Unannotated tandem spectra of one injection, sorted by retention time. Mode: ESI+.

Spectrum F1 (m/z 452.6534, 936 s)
[170.1707:44],
[172.1975:65],
[184.0645:30],
[239.0092:72],
[285.9905:20],
[310.2046:152],
[312.2337:999],
[313.2394:246],
[368.7405:23],
[407.2093:35]

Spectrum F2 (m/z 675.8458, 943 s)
[249.0403:127],
[272.9904:80],
[292.8965:94],
[308.9905:96],
[321.0202:603],
[321.9677:89],
[339.2115:61],
[377.0587:999],
[377.7433:60],
[391.1778:84],
[392.9986:164],
[395.2064:104],
[439.1803:74],
[463.1434:115],
[464.0149:60],
[481.0222:156],
[489.3290:60],
[503.1347:414],
[505.0817:61],
[505.2750:82],
[510.0840:76],
[515.3341:82],
[519.3652:81],
[520.2101:117],
[529.3400:350],
[533.3845:107],
[535.0622:165],
[557.8654:171],
[563.0529:76],
[575.3649:68],
[588.1205:86],
[601.2715:130],
[629.3137:65],
[630.4908:93],
[659.4283:194],
[673.4829:68]

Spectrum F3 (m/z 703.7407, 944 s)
[337.0216:232],
[389.0580:428],
[393.0750:261],
[405.0118:286],
[416.9484:605],
[418.8684:347],
[420.9738:518],
[445.0842:262],
[447.0847:614],
[448.9904:273],
[502.9066:447],
[503.2630:244],
[504.1204:350],
[507.0842:446],
[510.2408:219],
[511.3521:221],
[515.2651:659],
[517.1511:242],
[517.2923:217],
[522.5389:239],
[529.3385:486],
[531.2951:213],
[532.2347:307],
[545.4480:400],
[549.5222:247],
[569.2587:555],
[570.1893:595],
[571.1171:219],
[585.4595:302],
[621.0236:381],
[656.3902:354],
[656.6534:311],
[659.5062:630],
[685.4391:999],
[686.4413:227],
[701.5730:604]

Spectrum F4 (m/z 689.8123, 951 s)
[405.0183:306],
[406.0712:105],
[495.2914:42],
[517.2520:999],
[518.2665:275],
[519.2368:46]

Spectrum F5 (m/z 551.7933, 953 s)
[169.8669:246],
[207.1145:85],
[228.0538:346],
[271.0630:214],
[285.9905:541],
[293.9899:120],
[296.2726:79],
[297.1807:212],
[298.2173:999],
[299.2405:172],
[326.7404:150],
[337.2088:131],
[347.1768:79],
[384.0878:85],
[392.0846:267],
[392.8971:219],
[415.0519:56],
[437.2401:125],
[464.9599:159],
[465.9912:79],
[467.0527:154],
[468.0230:87],
[470.8767:315],
[471.0953:144],
[473.0220:248],
[479.1118:35],
[492.2410:163],
[504.9594:101],
[505.1854:62],
[505.8657:317],
[506.8981:214],
[507.0898:117],
[517.1104:40],
[533.0540:48],
[535.3955:61],
[549.2250:192]

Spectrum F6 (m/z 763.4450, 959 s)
[413.2311:23],
[547.2789:25],
[561.2697:32],
[562.2936:22],
[681.3911:999],
[682.3754:465],
[683.3638:162],
[703.4183:34]

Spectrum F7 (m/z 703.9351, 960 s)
[263.0377:77],
[263.9055:25],
[284.9832:21],
[361.1468:25],
[390.9253:40],
[418.9654:454],
[419.9947:154],
[505.1175:31],
[517.1730:59],
[529.3774:44],
[531.3070:108],
[532.2094:51],
[549.0530:32],
[553.1475:28],
[561.2715:21],
[569.3084:999],
[570.2789:145],
[571.7421:23],
[622.2408:24],
[641.3347:65],
[656.2190:32],
[675.4594:49],
[683.4326:38],
[684.4889:30],
[685.4233:49]

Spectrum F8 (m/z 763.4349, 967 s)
[281.0794:36],
[293.1780:36],
[322.0840:27],
[409.0846:24],
[480.2347:21],
[482.3642:43],
[483.3199:62],
[505.1428:54],
[548.0885:27],
[561.2312:109],
[570.5222:28],
[574.4912:22],
[575.3163:31],
[587.4868:27],
[589.2356:62],
[664.0845:29],
[664.4959:36],
[680.3348:58],
[681.3993:999],
[681.9966:65],
[682.3561:663],
[683.2538:184],
[693.4236:28],
[695.2101:29],
[703.2095:21],
[743.4716:36],
[745.4626:29],
[761.5853:20]

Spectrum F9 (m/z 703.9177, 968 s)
[252.8964:82],
[262.8194:254],
[262.9796:81],
[327.0530:104],
[348.8350:114],
[363.1780:84],
[389.9589:77],
[419.1093:707],
[419.9861:279],
[435.1469:120],
[443.9591:95],
[446.0214:79],
[446.8966:100],
[501.1791:104],
[503.0647:293],
[531.3024:274],
[532.2091:78],
[533.2095:99],
[539.3344:79],
[559.2124:85],
[560.3027:179],
[569.2932:999],
[570.3546:136],
[620.2314:99],
[632.4592:75],
[635.6782:300],
[643.2730:186],
[644.4777:359],
[657.3986:99],
[659.4277:88],
[661.4811:165],
[666.5215:81],
[668.4594:165],
[671.2410:177],
[701.2489:160],
[701.5118:216]

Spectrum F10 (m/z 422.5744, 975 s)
[118.9594:29],
[134.0972:185],
[148.0137:175],
[322.0175:55],
[323.0616:32],
[336.1361:999],
[337.1331:326],
[338.1001:73],
[350.0745:93],
[351.1268:29],
[352.1309:26],
[364.1154:22]

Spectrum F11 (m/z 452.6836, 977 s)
[172.0419:66],
[173.1152:30],
[184.2199:46],
[238.8301:35],
[285.3344:29],
[310.0792:149],
[311.1472:54],
[312.2844:999],
[313.1063:90],
[313.3398:122],
[314.2108:37],
[435.0587:49],
[435.3601:37],
[436.4291:21]

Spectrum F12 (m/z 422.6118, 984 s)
[119.9592:21],
[134.0214:82],
[148.0255:145],
[162.0038:55],
[195.9901:23],
[296.3313:42],
[312.0468:24],
[322.0649:100],
[323.1744:73],
[324.1166:54],
[336.1611:999],
[337.1360:374],
[338.2150:67],
[350.1125:133],
[351.1723:74],
[376.8010:30],
[377.7715:33],
[378.1053:44]

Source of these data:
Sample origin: Fungi
Mass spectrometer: amaZon X
Preparation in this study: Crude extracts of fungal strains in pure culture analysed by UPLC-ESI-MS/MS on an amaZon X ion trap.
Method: UPLC-ESI-MS/MS, amaZon X
Material: crude extract of pure fungal culture
Setting: root endosphere isolate
Study: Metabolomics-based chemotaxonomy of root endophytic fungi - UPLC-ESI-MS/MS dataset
